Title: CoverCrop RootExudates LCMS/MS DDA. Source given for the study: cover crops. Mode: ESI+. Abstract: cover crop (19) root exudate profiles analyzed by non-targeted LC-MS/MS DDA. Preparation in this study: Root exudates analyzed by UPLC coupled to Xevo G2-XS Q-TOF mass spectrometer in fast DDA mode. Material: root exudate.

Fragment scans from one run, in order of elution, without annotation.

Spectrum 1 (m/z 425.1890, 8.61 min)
M, 5–25 %	123.044	209.081	211.096	237.114	343.158	344.136
S, 25–60 %	110.034	138.065
Vs, > 60 %	210.086	343.135

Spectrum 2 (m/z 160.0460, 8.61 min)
W, ≤ 5 %	102.055
M, 5–25 %	89.039	90.048	101.040	102.046	118.061	128.052	145.052
S, 25–60 %	129.058
Vs, > 60 %	117.059

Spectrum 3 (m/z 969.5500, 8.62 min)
W, ≤ 5 %	319.230	400.200	671.379	689.191	718.281	762.317	790.762	951.357	960.878
Vs, > 60 %	969.539

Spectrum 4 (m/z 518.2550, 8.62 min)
Vs, > 60 %	313.065

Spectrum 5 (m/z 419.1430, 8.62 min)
M, 5–25 %	283.180	401.264
S, 25–60 %	105.066	121.062	147.085	219.141	252.239	281.835	402.243
Vs, > 60 %	279.163

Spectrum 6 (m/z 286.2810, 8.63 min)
S, 25–60 %	57.071	95.089	174.130	228.186
Vs, > 60 %	173.101	186.131	256.102	256.226	268.295	272.110

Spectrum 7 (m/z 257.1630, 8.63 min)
S, 25–60 %	109.072	109.106	123.117	137.132	201.109	216.150	229.160
Vs, > 60 %	109.101	201.120	211.061

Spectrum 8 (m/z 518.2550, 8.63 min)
W, ≤ 5 %	518.229	518.379	518.492
Vs, > 60 %	518.278

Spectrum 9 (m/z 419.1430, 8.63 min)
S, 25–60 %	189.094	205.126	219.142	235.138	251.165	265.142	268.167	279.153
Vs, > 60 %	105.074	279.165

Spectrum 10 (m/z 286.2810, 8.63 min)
S, 25–60 %	102.048	188.143	226.874	229.129	229.207
Vs, > 60 %	120.085	186.135	200.068	243.095	259.090

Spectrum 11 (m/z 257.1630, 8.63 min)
S, 25–60 %	83.084	103.062	107.086	109.101	137.134	197.123	201.117	211.050	212.058
Vs, > 60 %	95.086

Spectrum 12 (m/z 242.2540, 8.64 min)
S, 25–60 %	81.071	95.085	153.077	170.099	172.075
Vs, > 60 %	67.054	189.076	198.136	228.097	229.109

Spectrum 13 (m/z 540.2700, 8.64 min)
Vs, > 60 %	107.083	243.099	377.236	404.825

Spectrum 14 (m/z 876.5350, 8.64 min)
W, ≤ 5 %	89.060	177.111	177.119	265.169	269.155	397.247
M, 5–25 %	133.086	859.507	860.515
Vs, > 60 %	876.533

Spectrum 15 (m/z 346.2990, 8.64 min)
M, 5–25 %	77.045	88.076	222.970	222.981	299.339	305.207
S, 25–60 %	107.093	298.324	299.317
Vs, > 60 %	298.309

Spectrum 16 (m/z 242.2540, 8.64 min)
M, 5–25 %	85.103	200.115
S, 25–60 %	105.036	158.099	167.083	189.076	201.206	215.075	228.096
Vs, > 60 %	216.079

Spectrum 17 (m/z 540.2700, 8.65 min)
Vs, > 60 %	125.141

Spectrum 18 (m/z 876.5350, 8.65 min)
W, ≤ 5 %	221.142	269.154	313.181
M, 5–25 %	89.061	133.088	177.114	859.512	860.503	860.528
Vs, > 60 %	876.533

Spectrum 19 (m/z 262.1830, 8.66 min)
S, 25–60 %	119.088	145.098	149.133	170.099	176.151	189.095	246.133	248.103
Vs, > 60 %	105.069	161.098

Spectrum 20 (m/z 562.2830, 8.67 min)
Vs, > 60 %	536.832

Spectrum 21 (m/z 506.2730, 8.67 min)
M, 5–25 %	273.152	277.182	306.184	333.164	333.180	347.190
S, 25–60 %	337.204	366.200
Vs, > 60 %	305.175	365.195

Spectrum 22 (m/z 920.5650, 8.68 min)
W, ≤ 5 %	89.060	121.064	177.111	269.155	313.183	904.527	904.560
M, 5–25 %	133.091	903.534
Vs, > 60 %	920.559

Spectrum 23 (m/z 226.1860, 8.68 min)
W, ≤ 5 %	74.059	74.066	83.085	98.961	145.140
M, 5–25 %	88.077	91.058	102.092	144.148
Vs, > 60 %	144.139

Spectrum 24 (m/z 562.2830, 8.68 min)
S, 25–60 %	422.477	427.221
Vs, > 60 %	138.053	359.138	404.018

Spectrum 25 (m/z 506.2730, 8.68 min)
M, 5–25 %	273.145	306.182	366.190	366.205	369.229	397.224
S, 25–60 %	333.171	337.202
Vs, > 60 %	305.176	365.197

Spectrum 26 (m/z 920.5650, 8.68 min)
W, ≤ 5 %	131.080	133.096	175.098	219.133	269.153
M, 5–25 %	133.086	177.113	903.532	904.540
Vs, > 60 %	920.559

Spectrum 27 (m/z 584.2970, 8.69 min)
Vs, > 60 %	502.074

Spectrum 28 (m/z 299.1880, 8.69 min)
M, 5–25 %	97.048	106.080	155.086	160.121	176.150	222.092	270.222	282.059
S, 25–60 %	147.091
Vs, > 60 %	100.077

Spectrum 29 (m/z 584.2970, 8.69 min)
Vs, > 60 %	280.165	427.201	536.398

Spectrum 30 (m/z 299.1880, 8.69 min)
M, 5–25 %	100.085	101.062	143.090	182.121	197.135	227.178	270.227
S, 25–60 %	100.082	183.057
Vs, > 60 %	100.075

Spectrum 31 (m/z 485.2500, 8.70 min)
M, 5–25 %	210.053	213.114	350.811	407.205	444.221	454.177
S, 25–60 %	105.076	121.067	369.677
Vs, > 60 %	105.070

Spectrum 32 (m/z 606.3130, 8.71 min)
Vs, > 60 %	448.074	571.248	573.807

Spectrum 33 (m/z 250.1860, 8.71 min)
M, 5–25 %	109.105	121.100	149.098	207.105	220.112	221.119	221.130
S, 25–60 %	222.128	236.138
Vs, > 60 %	235.137

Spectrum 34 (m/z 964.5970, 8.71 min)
W, ≤ 5 %	133.092	175.103	221.134	884.558	947.596	948.554
M, 5–25 %	133.086	947.564
S, 25–60 %	964.610
Vs, > 60 %	964.583

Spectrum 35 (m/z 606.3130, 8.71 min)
S, 25–60 %	349.034	421.137
Vs, > 60 %	281.130	303.060	569.456

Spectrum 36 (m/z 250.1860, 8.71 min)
M, 5–25 %	93.073	207.107	207.121	221.134	236.139
S, 25–60 %	220.120	222.130	234.128
Vs, > 60 %	221.122	235.136

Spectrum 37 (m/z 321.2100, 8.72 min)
Vs, > 60 %	107.088	140.002	149.101	157.104	163.115	210.237	233.044	233.090	239.092	304.198

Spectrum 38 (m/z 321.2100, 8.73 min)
S, 25–60 %	62.062	171.079	233.149	239.102	239.164	262.207	281.079	281.210
Vs, > 60 %	280.187	281.192

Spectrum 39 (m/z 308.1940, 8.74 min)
W, ≤ 5 %	81.072	109.105	280.116
M, 5–25 %	80.056	138.129	165.109	165.117	193.142
Vs, > 60 %	164.106	192.141

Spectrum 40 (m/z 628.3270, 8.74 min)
S, 25–60 %	160.072	217.085	228.158	323.204	504.111	541.622	581.272	599.274	610.309
Vs, > 60 %	598.310

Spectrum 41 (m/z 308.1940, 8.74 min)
W, ≤ 5 %	79.055	119.085	125.101	290.217
M, 5–25 %	107.085	138.128	165.110	193.144
Vs, > 60 %	164.109	192.139

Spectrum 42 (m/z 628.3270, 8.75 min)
Vs, > 60 %	173.081	258.117	285.177	301.149	367.955	386.149	423.186	488.906	597.224	611.276

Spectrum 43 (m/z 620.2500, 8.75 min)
W, ≤ 5 %	397.145	399.169	461.207	558.233
M, 5–25 %	399.153	430.177	461.188
S, 25–60 %	398.153
Vs, > 60 %	429.173	460.190

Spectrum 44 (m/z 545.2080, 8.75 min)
M, 5–25 %	485.184	485.209	515.218
S, 25–60 %	367.128	369.140	484.185	514.196
Vs, > 60 %	368.138	398.149	483.183

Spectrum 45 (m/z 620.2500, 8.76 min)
W, ≤ 5 %	419.148	558.237
M, 5–25 %	397.148	399.160	430.176	461.192
S, 25–60 %	398.154
Vs, > 60 %	429.172	460.191

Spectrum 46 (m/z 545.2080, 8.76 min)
M, 5–25 %	368.160	485.207	515.205
S, 25–60 %	367.130	369.146	398.150	484.181	514.201
Vs, > 60 %	368.138	483.184

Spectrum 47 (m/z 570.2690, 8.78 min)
S, 25–60 %	286.042	288.136	349.149	380.265	421.231	466.247	477.224	540.183
Vs, > 60 %	245.110	527.312

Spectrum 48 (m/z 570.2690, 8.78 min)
S, 25–60 %	89.064	127.073	133.084	146.101	160.075	290.207	431.255	489.740	498.176
Vs, > 60 %	121.068

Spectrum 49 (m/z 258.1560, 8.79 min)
W, ≤ 5 %	91.056	131.083	133.098	134.105	143.074	159.077
M, 5–25 %	158.100	159.085	177.116
Vs, > 60 %	176.108

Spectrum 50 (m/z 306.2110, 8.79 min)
M, 5–25 %	107.046	107.052	137.055	163.111	194.111	195.119	195.137	229.209	306.210
Vs, > 60 %	194.120

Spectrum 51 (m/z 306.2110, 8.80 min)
M, 5–25 %	107.048	117.068	149.059	193.153	195.119	244.095	245.113	250.194
Vs, > 60 %	194.113	194.122

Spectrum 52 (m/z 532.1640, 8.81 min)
M, 5–25 %	200.113	265.112	341.115	342.091	351.185	372.109	372.126	501.169	515.358
Vs, > 60 %	341.090

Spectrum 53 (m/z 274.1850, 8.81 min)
M, 5–25 %	100.079	157.119	158.106	175.111	188.235	259.134
S, 25–60 %	218.101	243.109	245.136
Vs, > 60 %	243.096

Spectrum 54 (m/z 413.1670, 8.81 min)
S, 25–60 %	123.045	169.011	295.262	334.225
Vs, > 60 %	123.057	271.225	289.142	354.189	373.230	398.212

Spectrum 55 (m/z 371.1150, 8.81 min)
M, 5–25 %	89.064	100.117	119.084	295.173	312.174	343.201	353.179
S, 25–60 %	255.083
Vs, > 60 %	255.101	369.135

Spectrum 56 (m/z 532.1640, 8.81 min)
M, 5–25 %	263.164	319.157	347.089	372.099	422.195	501.175	502.167
S, 25–60 %	341.080	342.093
Vs, > 60 %	341.093

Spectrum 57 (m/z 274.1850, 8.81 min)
M, 5–25 %	105.069	147.127	159.125	196.129	231.091	240.075	243.078	259.090	259.138
Vs, > 60 %	243.093

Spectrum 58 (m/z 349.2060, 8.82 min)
S, 25–60 %	107.055	145.048	168.107	202.131	221.123	223.133	266.099	331.221
Vs, > 60 %	123.121	258.133

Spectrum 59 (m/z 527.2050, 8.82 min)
S, 25–60 %	127.078	207.067	207.128	354.261	381.148	405.106
Vs, > 60 %	160.078	307.098	496.185	527.197

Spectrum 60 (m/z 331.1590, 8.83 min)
W, ≤ 5 %	91.052	91.058	117.070	188.153
M, 5–25 %	117.076	212.232	212.243	291.173	291.188
Vs, > 60 %	119.087

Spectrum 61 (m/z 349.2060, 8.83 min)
S, 25–60 %	110.067	122.075	133.109	168.000	186.089	271.203	278.175
Vs, > 60 %	235.105	272.193	290.203

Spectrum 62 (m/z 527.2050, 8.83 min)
S, 25–60 %	112.114	279.123	312.124	360.303	416.823	455.181	465.189	527.200
Vs, > 60 %	406.980	431.256

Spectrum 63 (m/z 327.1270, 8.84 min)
S, 25–60 %	223.050
Vs, > 60 %	109.101	117.069	161.102	212.099	242.035	270.227	274.310	297.097	309.245

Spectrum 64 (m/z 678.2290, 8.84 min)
M, 5–25 %	648.236
S, 25–60 %	281.108	311.129	585.193	587.199	616.202	617.211	647.242
Vs, > 60 %	311.115	586.199

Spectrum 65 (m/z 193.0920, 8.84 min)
M, 5–25 %	65.038	79.054	91.058	107.050	124.048	124.058	135.043	152.063	165.068
Vs, > 60 %	123.045

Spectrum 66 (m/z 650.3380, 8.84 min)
S, 25–60 %	197.094	242.211	278.076	411.180	563.289	589.226	590.139	620.220
Vs, > 60 %	197.073	441.247

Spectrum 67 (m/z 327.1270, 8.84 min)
S, 25–60 %	100.961	180.871	192.088	292.209
Vs, > 60 %	100.076	109.073	226.096	226.104	268.143	286.220

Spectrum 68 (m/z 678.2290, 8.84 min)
M, 5–25 %	616.195	616.217	617.213	648.232
S, 25–60 %	281.108	311.118	585.196	587.201	647.237
Vs, > 60 %	586.195

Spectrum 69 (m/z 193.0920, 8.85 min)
W, ≤ 5 %	191.083
M, 5–25 %	67.059	80.062	81.038	91.060	105.074	107.049	135.044	152.061
Vs, > 60 %	123.045

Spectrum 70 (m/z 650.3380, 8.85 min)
S, 25–60 %	105.073	500.174	615.812	641.317
Vs, > 60 %	133.088	160.079	409.167	453.200	454.213	558.205

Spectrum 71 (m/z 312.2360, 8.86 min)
S, 25–60 %	102.095	123.044	147.120	183.126	217.045	223.159	271.209	294.241	297.031
Vs, > 60 %	272.198

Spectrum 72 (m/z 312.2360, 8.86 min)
Vs, > 60 %	91.051	105.070	140.087	161.078	170.118	226.160	227.166	254.149	272.188	296.238

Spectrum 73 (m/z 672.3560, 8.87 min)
S, 25–60 %	124.082	130.062	460.738	547.746
Vs, > 60 %	357.138	435.252	436.911	455.272	643.232	646.713

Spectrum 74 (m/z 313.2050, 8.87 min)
S, 25–60 %	105.075	142.055	156.042	175.120	217.138	282.166	307.313
Vs, > 60 %	135.110	272.197	299.092

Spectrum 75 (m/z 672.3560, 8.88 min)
W, ≤ 5 %	71.049	160.071	213.135	354.145	510.096	525.118	663.272
M, 5–25 %	169.082	470.931
Vs, > 60 %	672.362

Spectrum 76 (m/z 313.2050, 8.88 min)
M, 5–25 %	173.032
S, 25–60 %	95.096	181.065	187.142	191.004	197.134	271.201	271.242	273.197
Vs, > 60 %	272.204

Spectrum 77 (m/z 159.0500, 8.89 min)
M, 5–25 %	141.071	144.062
S, 25–60 %	90.050	91.055	116.056	116.066	144.054
Vs, > 60 %	115.053	115.059	117.058

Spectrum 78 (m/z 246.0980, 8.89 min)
W, ≤ 5 %	171.111	202.076	219.067
M, 5–25 %	117.056	124.087	124.097	230.098	232.106	244.110
Vs, > 60 %	231.105

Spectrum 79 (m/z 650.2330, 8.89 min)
M, 5–25 %	171.026	171.037	281.113	311.116	559.200
S, 25–60 %	557.202	589.218
Vs, > 60 %	409.157	558.202	588.212

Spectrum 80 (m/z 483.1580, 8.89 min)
M, 5–25 %	118.064	160.083	181.138	363.165	404.177
S, 25–60 %	227.083	361.148	384.244	468.163
Vs, > 60 %	361.133

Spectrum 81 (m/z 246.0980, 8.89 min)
M, 5–25 %	109.107	124.085	124.092	129.079	162.113	219.100	230.099	232.115	244.111
Vs, > 60 %	231.106

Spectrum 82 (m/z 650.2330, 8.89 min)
M, 5–25 %	281.107	311.117	409.166	438.164	557.206	589.213	619.227
S, 25–60 %	409.148
Vs, > 60 %	558.199	588.212

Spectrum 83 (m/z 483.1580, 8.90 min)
M, 5–25 %	203.119	270.109	273.128	303.217	339.956	465.218	468.170
S, 25–60 %	373.154	391.161
Vs, > 60 %	361.142

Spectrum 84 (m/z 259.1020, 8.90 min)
M, 5–25 %	132.094	136.936	143.084	143.092	155.067
S, 25–60 %	129.070	155.089	157.105	181.099
Vs, > 60 %	199.116

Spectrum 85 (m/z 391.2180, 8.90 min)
S, 25–60 %	137.099	219.097	307.204	308.117	351.188	374.260	383.965
Vs, > 60 %	121.105	350.239	391.222

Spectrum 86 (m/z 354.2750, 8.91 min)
M, 5–25 %	210.880	254.869	265.202
S, 25–60 %	135.082	137.060	156.889	181.080	231.153
Vs, > 60 %	203.148	231.143

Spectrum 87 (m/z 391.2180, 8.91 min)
S, 25–60 %	166.107	202.167	211.183	223.102	254.273
Vs, > 60 %	186.087	197.000	333.202	350.246	351.258

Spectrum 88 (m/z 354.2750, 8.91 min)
M, 5–25 %	95.084	133.099	309.293
S, 25–60 %	175.150	239.067	254.870	265.178
Vs, > 60 %	107.049	135.079	135.087

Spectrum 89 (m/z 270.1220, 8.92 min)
W, ≤ 5 %	181.095	184.114	185.125	199.100	212.139	228.143
M, 5–25 %	200.107	215.123	215.134
Vs, > 60 %	214.123

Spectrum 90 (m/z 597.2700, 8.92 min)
W, ≤ 5 %	110.033	123.048	211.092	274.109	309.119	310.136	312.155
M, 5–25 %	309.138
S, 25–60 %	311.149
Vs, > 60 %	210.088

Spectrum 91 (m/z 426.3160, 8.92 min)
M, 5–25 %	99.048	117.089
S, 25–60 %	73.070	89.057	89.063	197.087	205.163	213.059	239.126
Vs, > 60 %	133.087

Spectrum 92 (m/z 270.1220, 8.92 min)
W, ≤ 5 %	171.104	181.093	184.118	185.123	199.100	212.140	213.159
M, 5–25 %	200.108	215.126
Vs, > 60 %	214.124

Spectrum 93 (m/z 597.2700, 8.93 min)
W, ≤ 5 %	310.127	310.140	497.230
M, 5–25 %	110.036	123.043	210.099	211.088	311.148
S, 25–60 %	309.136
Vs, > 60 %	210.086

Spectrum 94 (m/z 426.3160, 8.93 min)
S, 25–60 %	89.057	89.065	133.086	142.142	262.111	380.870	409.231
Vs, > 60 %	117.092	133.094	409.246

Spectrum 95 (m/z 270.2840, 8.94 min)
M, 5–25 %	171.104	185.123	199.139	212.149	213.149	215.123	215.139	252.180
S, 25–60 %	200.109
Vs, > 60 %	214.123

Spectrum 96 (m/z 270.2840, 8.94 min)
M, 5–25 %	109.098	137.134	213.152	215.127
S, 25–60 %	171.103	184.112	185.119	214.134
Vs, > 60 %	200.108	214.123

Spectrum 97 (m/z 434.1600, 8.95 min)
M, 5–25 %	205.157	205.166	266.188	293.193	294.182	403.167
S, 25–60 %	265.181	297.206
Vs, > 60 %	233.156	293.175

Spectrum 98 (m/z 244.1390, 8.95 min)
M, 5–25 %	110.110	159.113	160.120	188.106	212.140	216.182
S, 25–60 %	214.138	229.148
Vs, > 60 %	187.099	214.121

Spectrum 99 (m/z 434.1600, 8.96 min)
W, ≤ 5 %	234.155
M, 5–25 %	205.158	261.151	265.194	266.187	294.174	297.206
S, 25–60 %	265.181
Vs, > 60 %	233.155	293.176

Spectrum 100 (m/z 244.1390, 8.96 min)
M, 5–25 %	67.059	129.070	159.110	186.094	212.140	215.127	229.143	229.155
Vs, > 60 %	187.102	214.124

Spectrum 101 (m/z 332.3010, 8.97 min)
W, ≤ 5 %	58.065	92.059
M, 5–25 %	241.273
Vs, > 60 %	91.054	240.268

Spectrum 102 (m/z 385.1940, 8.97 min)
W, ≤ 5 %	265.172	265.193
M, 5–25 %	128.050	135.085	206.163	215.150	234.160	344.243
Vs, > 60 %	205.159	233.155

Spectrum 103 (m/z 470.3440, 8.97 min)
M, 5–25 %	71.088	85.107	87.048	133.091	157.057	171.170	311.164
S, 25–60 %	133.083	177.111
Vs, > 60 %	89.060

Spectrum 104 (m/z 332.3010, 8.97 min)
W, ≤ 5 %	58.066	92.058
M, 5–25 %	241.272
Vs, > 60 %	91.054	240.269

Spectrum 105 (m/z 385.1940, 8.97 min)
M, 5–25 %	133.101	159.119	206.161	206.174	234.166	247.167	293.177	344.233
Vs, > 60 %	205.159	233.154

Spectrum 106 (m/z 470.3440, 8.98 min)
M, 5–25 %	177.111	215.206	259.241	275.147	385.088	427.153	429.150	444.200
S, 25–60 %	133.087
Vs, > 60 %	89.060

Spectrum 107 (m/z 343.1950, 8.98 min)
S, 25–60 %	95.089	165.078	170.106	223.098	284.097	299.253	326.278
Vs, > 60 %	271.208	299.239	303.172

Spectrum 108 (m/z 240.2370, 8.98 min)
S, 25–60 %	58.065	91.051	171.078	172.088	193.102	197.089
Vs, > 60 %	91.056	128.064	143.085	185.131

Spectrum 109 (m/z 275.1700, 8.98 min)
M, 5–25 %	117.067	260.105
S, 25–60 %	119.089	130.065	131.087	133.098	145.104	147.117
Vs, > 60 %	105.075	243.091

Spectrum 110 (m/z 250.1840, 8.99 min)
M, 5–25 %	69.078	206.095	208.110	220.121	222.119	222.129	234.128	235.136	236.146
Vs, > 60 %	221.119

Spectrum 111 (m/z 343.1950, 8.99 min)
S, 25–60 %	95.088	149.134	176.157	215.150	271.208	303.172
Vs, > 60 %	121.074	299.229	303.189	326.289

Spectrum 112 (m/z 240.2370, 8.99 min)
S, 25–60 %	91.056	128.066	143.088	151.065	159.032	165.068	171.117	185.129
Vs, > 60 %	105.072	171.090

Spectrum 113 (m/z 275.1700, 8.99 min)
M, 5–25 %	91.059	117.076	232.114	248.094	260.134
S, 25–60 %	243.112	275.169
Vs, > 60 %	105.069	105.075	243.093

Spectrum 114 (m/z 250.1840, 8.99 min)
M, 5–25 %	79.056	135.121	168.143	191.195	208.111	222.121	234.130
S, 25–60 %	221.115	235.136
Vs, > 60 %	221.125

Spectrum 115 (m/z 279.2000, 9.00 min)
W, ≤ 5 %	95.088	128.066	137.110	173.053	279.199
M, 5–25 %	137.098	202.050
Vs, > 60 %	201.046

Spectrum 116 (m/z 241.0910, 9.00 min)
S, 25–60 %	105.070	128.057	128.064	129.070	142.076	143.082	143.092	157.071	180.103
Vs, > 60 %	91.057

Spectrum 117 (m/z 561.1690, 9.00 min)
W, ≤ 5 %	385.115	414.130	515.150
M, 5–25 %	384.109	501.165	530.170	531.177
S, 25–60 %	500.158
Vs, > 60 %	499.153

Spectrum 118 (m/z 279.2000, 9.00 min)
W, ≤ 5 %	81.072	95.084	105.069	107.086	107.091	202.045
M, 5–25 %	137.097	173.051	202.053
Vs, > 60 %	201.046
